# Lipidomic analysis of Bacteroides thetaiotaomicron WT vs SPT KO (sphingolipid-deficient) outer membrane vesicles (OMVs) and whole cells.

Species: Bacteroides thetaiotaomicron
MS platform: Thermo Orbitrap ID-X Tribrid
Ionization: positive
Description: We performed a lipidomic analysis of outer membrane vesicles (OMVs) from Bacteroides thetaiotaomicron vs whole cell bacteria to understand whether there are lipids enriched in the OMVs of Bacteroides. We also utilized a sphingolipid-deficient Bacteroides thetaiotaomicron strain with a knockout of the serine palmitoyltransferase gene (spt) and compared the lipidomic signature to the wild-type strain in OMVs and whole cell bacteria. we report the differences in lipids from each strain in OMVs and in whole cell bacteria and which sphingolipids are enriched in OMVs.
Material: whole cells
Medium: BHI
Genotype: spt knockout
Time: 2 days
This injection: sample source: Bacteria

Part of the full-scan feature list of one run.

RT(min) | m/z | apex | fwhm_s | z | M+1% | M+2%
4.41 | 223.064 | 7.3e4 | 2 | - | - | -
4.41 | 326.378 | 4.7e4 | 2 | - | - | -
4.41 | 330.264 | 4.4e4 | 2 | - | - | -
4.42 | 285.242 | 1.5e5 | 3 | 1 | 13 | -
4.42 | 297.082 | 9.9e4 | 2 | - | - | -
4.42 | 307.224 | 8.1e4 | 3 | 1 | 20 | 25
4.42 | 297.046 | 7.0e4 | 3 | - | - | -
4.42 | 305.295 | 6.5e4 | 2 | 1 | 18 | -
4.42 | 371.101 | 6.2e4 | 2 | - | - | -
4.42 | 281.051 | 5.6e4 | 2 | - | - | -
4.42 | 300.225 | 5.0e4 | 8 | - | - | -
4.42 | 389.112 | 4.3e4 | 2 | - | - | -
4.42 | 411.094 | 4.3e4 | 2 | - | - | -
4.42 | 355.070 | 4.2e4 | 2 | - | - | -
4.44 | 353.267 | 1.6e5 | 3 | - | - | -
4.44 | 242.284 | 4.3e4 | 2 | - | - | -
4.45 | 305.269 | 1.3e5 | 3 | - | - | -
4.46 | 402.358 | 2.0e5 | 2 | 1 | 21 | -
4.46 | 349.295 | 1.6e5 | 3 | 1 | 18 | -
4.46 | 498.400 | 9.6e4 | 3 | 1 | 39 | -
4.46 | 542.426 | 6.9e4 | 3 | - | - | -
4.46 | 586.453 | 6.2e4 | 3 | - | - | -
4.46 | 410.324 | 5.5e4 | 3 | - | - | -
4.46 | 393.321 | 5.4e4 | 2 | - | - | -
4.46 | 695.081 | 4.9e4 | 3 | - | - | -
4.46 | 397.172 | 2.2e5 | 3 | 1 | 25 | -
4.46 | 447.149 | 1.8e5 | 3 | 1 | 24 | -
4.46 | 515.136 | 1.6e5 | 3 | 1 | 27 | -
4.46 | 577.107 | 1.5e5 | 3 | 1 | 36 | -
4.46 | 457.193 | 1.3e5 | 2 | 1 | 29 | -
4.46 | 410.348 | 1.2e5 | 3 | 1 | 19 | -
4.46 | 454.374 | 1.2e5 | 3 | 1 | 24 | -
4.46 | 713.319 | 1.1e5 | 2 | 1 | 55 | -
4.46 | 366.322 | 1.1e5 | 3 | - | - | -
4.46 | 708.364 | 1.1e5 | 2 | - | - | -
4.46 | 569.108 | 9.9e4 | 2 | - | - | -
4.46 | 605.079 | 9.6e4 | 4 | - | - | -
4.46 | 619.095 | 7.7e4 | 3 | - | - | -
4.46 | 456.209 | 7.1e4 | 2 | - | - | -
4.46 | 719.337 | 7.0e4 | 2 | 1 | 46 | -
4.46 | 781.307 | 7.0e4 | 2 | - | - | -
4.46 | 424.183 | 6.8e4 | 3 | - | - | -
4.46 | 451.144 | 5.6e4 | 2 | - | - | -
4.46 | 425.167 | 5.5e4 | 3 | - | - | -
4.46 | 443.305 | 5.4e4 | 2 | - | - | -
4.46 | 843.277 | 5.0e4 | 2 | - | - | -
4.46 | 667.050 | 4.8e4 | 2 | - | - | -
4.46 | 857.293 | 4.6e4 | 2 | - | - | -
4.46 | 443.178 | 4.4e4 | 3 | - | - | -
4.46 | 579.080 | 4.2e4 | 3 | - | - | -
4.47 | 400.379 | 1.6e5 | 2 | 1 | 27 | -
4.47 | 465.159 | 1.4e5 | 3 | - | - | -
4.47 | 415.183 | 1.3e5 | 3 | 1 | 28 | -
4.47 | 527.130 | 1.1e5 | 3 | 1 | 25 | -
4.47 | 439.150 | 9.9e4 | 3 | - | - | -
4.47 | 563.091 | 9.8e4 | 3 | - | - | -
4.47 | 697.354 | 8.4e4 | 2 | - | - | -
4.47 | 591.122 | 8.3e4 | 3 | 1 | 20 | -
4.47 | 613.078 | 7.7e4 | 2 | - | - | -
4.47 | 599.062 | 7.6e4 | 3 | - | - | -
4.47 | 745.346 | 7.3e4 | 2 | - | - | -
4.47 | 681.066 | 7.2e4 | 3 | 1 | 29 | -
4.47 | 541.146 | 6.9e4 | 4 | - | - | -
4.47 | 495.104 | 5.8e4 | 4 | - | - | -
4.47 | 447.209 | 4.8e4 | 3 | - | - | -
4.47 | 546.876 | 4.8e4 | 4 | - | - | -
4.47 | 537.092 | 4.7e4 | 3 | - | - | -
4.47 | 749.053 | 4.6e4 | 3 | - | - | -
4.47 | 597.139 | 4.3e4 | 2 | - | - | -
4.48 | 462.237 | 9.5e4 | 6 | - | - | -
4.48 | 583.124 | 8.2e4 | 3 | - | - | -
4.48 | 352.282 | 6.2e4 | 4 | - | - | -
4.48 | 287.198 | 6.1e4 | 3 | - | - | -
4.48 | 313.237 | 5.4e4 | 2 | - | - | -
4.48 | 507.137 | 4.2e4 | 3 | - | - | -
4.48 | 313.274 | 1.4e5 | 5 | 1 | 24 | -
4.48 | 502.349 | 9.1e4 | 3 | 2 | 72 | -
4.48 | 524.361 | 6.9e4 | 2 | 2 | 42 | -
4.48 | 738.443 | 5.4e4 | 3 | 1 | 69 | -
4.49 | 480.335 | 1.1e5 | 4 | 2 | 64 | -
4.49 | 942.637 | 9.3e4 | 3 | - | - | -
4.50 | 898.610 | 1.7e5 | 4 | 1 | 62 | 16
4.50 | 458.323 | 1.6e5 | 3 | 2 | 43 | -
4.50 | 436.309 | 1.3e5 | 3 | 2 | 45 | -
4.50 | 394.329 | 6.3e4 | 2 | - | - | -
4.50 | 475.275 | 6.1e4 | 4 | - | - | -
4.50 | 441.216 | 5.6e4 | 7 | - | - | -
4.50 | 347.198 | 5.5e4 | 3 | - | - | -
4.50 | 449.809 | 4.6e4 | 4 | - | - | -
4.51 | 413.301 | 2.4e5 | 3 | - | - | -
4.51 | 453.294 | 1.4e5 | 2 | 1 | 25 | -
4.51 | 639.459 | 8.0e4 | 2 | 1 | 37 | -
4.51 | 381.261 | 4.5e4 | 4 | - | - | -
4.51 | 321.240 | 4.5e4 | 7 | - | - | -
4.52 | 469.259 | 8.6e4 | 3 | - | - | -
4.52 | 537.246 | 7.4e4 | 2 | 1 | 32 | -
4.52 | 906.673 | 6.4e4 | 5 | 1 | 69 | -
4.52 | 462.353 | 4.3e4 | 3 | - | - | -
4.52 | 209.102 | 4.2e4 | 2 | - | - | -
4.52 | 394.316 | 2.4e5 | 3 | 1 | 19 | -
4.52 | 574.326 | 1.0e5 | 2 | - | - | -
4.52 | 253.128 | 8.1e4 | 3 | - | - | -
4.53 | 411.322 | 2.5e5 | 3 | 1 | 26 | -
4.53 | 291.232 | 1.4e5 | 4 | - | - | -
4.53 | 455.348 | 1.2e5 | 3 | 1 | 34 | -
4.53 | 247.206 | 7.0e4 | 3 | - | - | -
4.53 | 421.316 | 6.3e4 | 2 | - | - | -
4.54 | 463.303 | 2.2e5 | 3 | 1 | 29 | -
4.54 | 352.282 | 1.3e5 | 3 | 1 | 24 | -
4.54 | 330.300 | 8.0e4 | 3 | 1 | 20 | -
4.54 | 529.374 | 5.6e4 | 4 | 1 | 47 | -
4.54 | 404.293 | 4.5e4 | 2 | - | - | -
4.54 | 746.526 | 1.2e5 | 3 | 1 | 54 | -
4.54 | 365.194 | 1.0e5 | 2 | - | - | -
4.54 | 507.329 | 9.0e4 | 4 | 1 | 42 | -
4.54 | 790.553 | 5.7e4 | 2 | - | - | -
4.54 | 426.307 | 5.5e4 | 3 | 2 | 68 | -
4.54 | 499.374 | 4.4e4 | 4 | - | - | -
4.55 | 377.236 | 1.2e5 | 3 | 1 | 25 | -
4.55 | 399.218 | 6.6e4 | 2 | - | - | -
4.55 | 327.230 | 4.3e4 | 2 | - | - | -
4.56 | 316.285 | 2.0e5 | 4 | 1 | 18 | -
4.56 | 360.363 | 7.0e4 | 3 | - | - | -
4.57 | 459.266 | 4.6e4 | 2 | - | - | -
4.58 | 251.047 | 2.3e5 | 3 | 1 | 15 | -
4.59 | 555.293 | 1.1e5 | 3 | 1 | 28 | -
4.59 | 677.372 | 4.8e4 | 3 | 1 | 44 | -
4.60 | 311.294 | 2.0e5 | 3 | 1 | 19 | -
4.60 | 399.272 | 1.4e5 | 3 | 1 | 23 | -
4.60 | 408.332 | 4.8e4 | 7 | - | - | -
4.61 | 398.363 | 1.9e5 | 4 | 1 | 26 | -
4.61 | 358.332 | 1.7e5 | 2 | 1 | 27 | -
4.61 | 316.953 | 5.3e4 | 72 | - | - | -
4.62 | 309.240 | 4.8e4 | 4 | - | - | -
4.63 | 498.283 | 1.3e5 | 3 | 1 | 25 | -
4.63 | 381.217 | 5.6e4 | 3 | - | - | -
4.63 | 344.280 | 4.3e4 | 3 | - | - | -
4.63 | 300.326 | 9.2e4 | 3 | 1 | 22 | -
4.63 | 352.282 | 6.3e4 | 3 | - | - | -
4.65 | 325.235 | 1.1e5 | 2 | - | - | -
4.65 | 776.573 | 9.9e4 | 3 | 1 | 43 | -
4.65 | 820.600 | 6.2e4 | 3 | 1 | 47 | -
4.66 | 732.547 | 1.7e5 | 3 | 1 | 40 | 10
4.66 | 372.347 | 9.5e4 | 3 | 1 | 25 | -
4.67 | 384.260 | 1.5e5 | 9 | 1 | 15 | -
4.67 | 409.280 | 5.7e4 | 9 | - | - | -
4.67 | 509.331 | 1.1e5 | 2 | 1 | 28 | -
4.67 | 250.086 | 5.0e4 | 2 | - | - | -
4.68 | 254.248 | 6.4e4 | 3 | - | - | -
4.68 | 271.206 | 6.0e4 | 4 | - | - | -
4.68 | 384.194 | 5.2e4 | 2 | - | - | -
4.69 | 239.149 | 8.9e4 | 2 | - | - | -
4.69 | 344.316 | 4.2e4 | 5 | - | - | -
4.70 | 672.417 | 1.3e5 | 2 | 1 | 40 | -
4.70 | 253.214 | 1.3e5 | 3 | 1 | 19 | -
4.70 | 964.715 | 4.9e4 | 6 | 1 | 71 | -
4.71 | 340.285 | 8.0e4 | 4 | 1 | 27 | -
4.71 | 736.521 | 5.6e4 | 4 | 1 | 36 | -
4.71 | 345.240 | 1.0e5 | 7 | 1 | 23 | -
4.71 | 648.469 | 7.5e4 | 6 | - | - | -
4.72 | 692.495 | 6.3e4 | 4 | 1 | 39 | -
4.72 | 491.374 | 5.8e4 | 5 | 2 | 68 | -
4.73 | 411.311 | 1.9e5 | 4 | 1 | 24 | -
4.73 | 275.258 | 1.7e5 | 2 | 1 | 14 | -
4.73 | 560.416 | 9.9e4 | 4 | 1 | 34 | -
4.73 | 604.442 | 8.1e4 | 6 | 1 | 50 | -
4.73 | 358.241 | 6.0e4 | 3 | - | - | -
4.73 | 297.240 | 4.9e4 | 3 | - | - | -
4.73 | 429.198 | 4.6e4 | 4 | - | - | -
4.73 | 385.179 | 1.9e5 | 3 | 1 | 22 | -
4.73 | 447.149 | 1.5e5 | 3 | 1 | 23 | -
4.73 | 329.245 | 1.5e5 | 3 | 1 | 20 | -
4.73 | 516.390 | 1.4e5 | 6 | 1 | 29 | -
4.73 | 363.197 | 1.2e5 | 2 | 1 | 23 | -
4.73 | 515.136 | 1.1e5 | 3 | 1 | 23 | -
4.73 | 336.311 | 1.0e5 | 3 | 1 | 22 | -
4.73 | 411.188 | 1.0e5 | 3 | 1 | 23 | -
4.73 | 443.214 | 1.0e5 | 3 | 1 | 29 | -
4.73 | 461.165 | 7.7e4 | 2 | 1 | 24 | -
4.73 | 529.152 | 7.3e4 | 3 | 1 | 18 | -
4.73 | 451.363 | 6.8e4 | 3 | - | - | -
4.73 | 591.123 | 6.4e4 | 3 | 1 | 25 | -
4.73 | 619.095 | 4.9e4 | 3 | - | - | -
4.73 | 541.146 | 4.4e4 | 3 | - | - | -
4.74 | 479.175 | 5.9e4 | 4 | - | - | -
4.74 | 577.107 | 4.9e4 | 3 | - | - | -
4.74 | 544.385 | 4.7e4 | 3 | 1 | 40 | -
4.75 | 500.358 | 1.1e5 | 3 | 1 | 31 | -
4.75 | 327.253 | 6.9e4 | 3 | 1 | 22 | -
4.75 | 473.324 | 6.4e4 | 3 | 1 | 27 | -
4.75 | 289.253 | 5.5e4 | 3 | - | - | -
4.75 | 305.247 | 1.1e5 | 3 | 1 | 17 | -
4.76 | 327.229 | 6.4e4 | 3 | - | - | -
4.77 | 404.301 | 7.8e4 | 3 | - | - | -
4.77 | 409.256 | 7.2e4 | 2 | - | - | -
4.77 | 339.251 | 7.1e4 | 4 | 1 | 24 | -
4.77 | 242.248 | 6.6e4 | 3 | - | - | -
4.78 | 399.358 | 2.3e5 | 2 | 1 | 22 | -
4.78 | 421.340 | 1.3e5 | 2 | 1 | 24 | -
4.78 | 308.256 | 7.3e4 | 3 | 1 | 21 | -
